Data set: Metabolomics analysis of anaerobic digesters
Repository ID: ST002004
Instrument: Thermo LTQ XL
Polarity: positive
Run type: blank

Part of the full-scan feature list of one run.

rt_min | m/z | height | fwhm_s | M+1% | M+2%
7.76 | 197.165 | 4.9e3 | 10 | - | -
7.76 | 82.970 | 4.5e3 | 21 | - | -
7.76 | 104.107 | 4.4e3 | 7 | - | -
7.78 | 159.123 | 5.6e3 | 4 | - | -
7.80 | 455.347 | 8.1e3 | 60 | - | -
7.80 | 354.284 | 5.1e3 | 6 | - | -
7.83 | 123.091 | 3.1e5 | 5 | - | -
7.83 | 325.073 | 7.9e3 | 4 | - | -
7.84 | 111.066 | 9.2e3 | 17 | - | -
7.84 | 67.029 | 6.0e3 | 33 | - | -
7.84 | 158.153 | 4.6e3 | 7 | - | -
7.89 | 326.067 | 9.5e3 | 12 | - | -
7.89 | 570.456 | 5.2e3 | 6 | - | -
7.90 | 114.091 | 1.4e4 | 7 | - | -
7.90 | 155.154 | 1.2e4 | 14 | - | -
7.90 | 124.095 | 1.2e4 | 10 | - | -
7.90 | 399.999 | 1.1e4 | 9 | - | -
7.90 | 178.125 | 5.5e3 | 30 | - | -
7.92 | 81.045 | 1.1e4 | 7 | - | -
7.92 | 391.284 | 7.3e3 | 49 | - | -
7.92 | 609.176 | 5.7e3 | 25 | - | -
7.92 | 377.326 | 4.4e3 | 12 | - | -
7.93 | 79.989 | 3.3e5 | 5 | - | -
7.93 | 164.106 | 1.8e4 | 6 | - | -
7.93 | 164.116 | 7.9e3 | 8 | - | -
7.93 | 124.087 | 4.8e3 | 11 | - | -
7.95 | 64.015 | 2.0e5 | 5 | - | -
7.95 | 61.047 | 5.4e3 | 13 | - | -
7.97 | 262.201 | 1.1e4 | 58 | - | -
7.97 | 391.224 | 6.3e3 | 10 | - | -
7.97 | 100.112 | 6.0e3 | 10 | - | -
8.00 | 288.253 | 5.4e3 | 27 | - | -
8.01 | 463.302 | 5.8e3 | 9 | - | -
8.03 | 164.107 | 2.0e4 | 7 | - | -
8.03 | 325.073 | 1.3e4 | 13 | - | -
8.03 | 286.107 | 8.5e3 | 23 | - | -
8.03 | 111.091 | 4.6e3 | 17 | - | -
8.04 | 79.990 | 5.6e3 | 13 | - | -
8.04 | 146.980 | 4.8e3 | 6 | - | -
8.04 | 290.268 | 4.6e3 | 21 | - | -
8.06 | 112.895 | 4.4e4 | 93 | - | -
8.06 | 79.029 | 7.8e3 | 10 | - | -
8.07 | 105.042 | 8.3e3 | 42 | - | -
8.09 | 165.109 | 3.5e4 | 10 | - | -
8.09 | 192.141 | 1.1e4 | 37 | - | -
8.09 | 507.328 | 5.1e3 | 15 | - | -
8.10 | 60.044 | 2.9e5 | 6 | - | -
8.14 | 95.060 | 6.3e3 | 16 | - | -
8.15 | 60.044 | 3.1e5 | 3 | - | -
8.15 | 64.015 | 2.1e5 | 15 | - | -
8.15 | 81.044 | 8.6e3 | 17 | - | -
8.15 | 186.995 | 7.2e3 | 15 | - | -
8.15 | 172.152 | 5.7e3 | 39 | - | -
8.17 | 325.071 | 1.0e4 | 16 | - | -
8.17 | 411.321 | 9.4e3 | 26 | - | -
8.18 | 96.921 | 2.1e4 | 59 | - | -
8.18 | 82.052 | 7.0e3 | 27 | - | -
8.18 | 195.122 | 6.5e3 | 31 | - | -
8.18 | 288.118 | 6.2e3 | 8 | - | -
8.20 | 247.209 | 1.5e4 | 76 | - | -
8.20 | 111.091 | 6.1e3 | 11 | - | -
8.20 | 199.188 | 5.7e3 | 13 | - | -
8.21 | 124.086 | 1.3e4 | 75 | - | -
8.21 | 286.121 | 5.8e3 | 14 | - | -
8.23 | 143.081 | 6.8e3 | 14 | - | -
8.23 | 128.035 | 4.5e3 | 17 | - | -
8.24 | 171.149 | 6.2e4 | 177 | - | -
8.24 | 165.109 | 4.5e4 | 9 | 9 | -
8.24 | 111.066 | 7.2e3 | 22 | - | -
8.24 | 468.389 | 6.7e3 | 30 | - | -
8.24 | 95.024 | 6.6e3 | 17 | - | -
8.24 | 634.452 | 5.2e3 | 20 | - | -
8.24 | 609.176 | 4.6e3 | 14 | - | -
8.26 | 60.044 | 3.3e5 | 6 | - | -
8.26 | 611.355 | 6.3e3 | 14 | - | -
8.26 | 512.414 | 5.3e3 | 21 | - | -
8.27 | 124.087 | 1.1e4 | 9 | - | -
8.27 | 325.073 | 9.1e3 | 9 | - | -
8.27 | 146.094 | 9.0e3 | 7 | - | -
8.27 | 193.143 | 4.7e3 | 12 | - | -
8.29 | 81.988 | 1.9e4 | 18 | - | -
8.29 | 114.893 | 1.2e4 | 16 | - | -
8.29 | 286.106 | 6.7e3 | 22 | - | -
8.32 | 59.061 | 1.4e4 | 6 | - | -
8.32 | 288.253 | 4.7e3 | 18 | - | -
8.34 | 202.180 | 9.0e3 | 12 | - | -
8.34 | 111.091 | 6.2e3 | 13 | - | -
8.35 | 64.015 | 2.1e5 | 11 | - | -
8.35 | 165.109 | 4.4e4 | 9 | - | -
8.37 | 83.060 | 1.1e4 | 8 | - | -
8.37 | 104.107 | 6.2e3 | 19 | - | -
8.38 | 59.067 | 4.5e3 | 22 | - | -
8.41 | 102.074 | 2.3e4 | 13 | - | -
8.41 | 164.106 | 1.5e4 | 11 | - | -
8.41 | 95.060 | 8.7e3 | 27 | - | -
8.41 | 164.103 | 5.0e3 | 11 | - | -
8.43 | 101.069 | 1.5e4 | 8 | - | -
8.43 | 286.120 | 6.5e3 | 16 | - | -
8.43 | 286.122 | 4.9e3 | 11 | - | -
8.44 | 408.368 | 6.0e3 | 19 | - | -
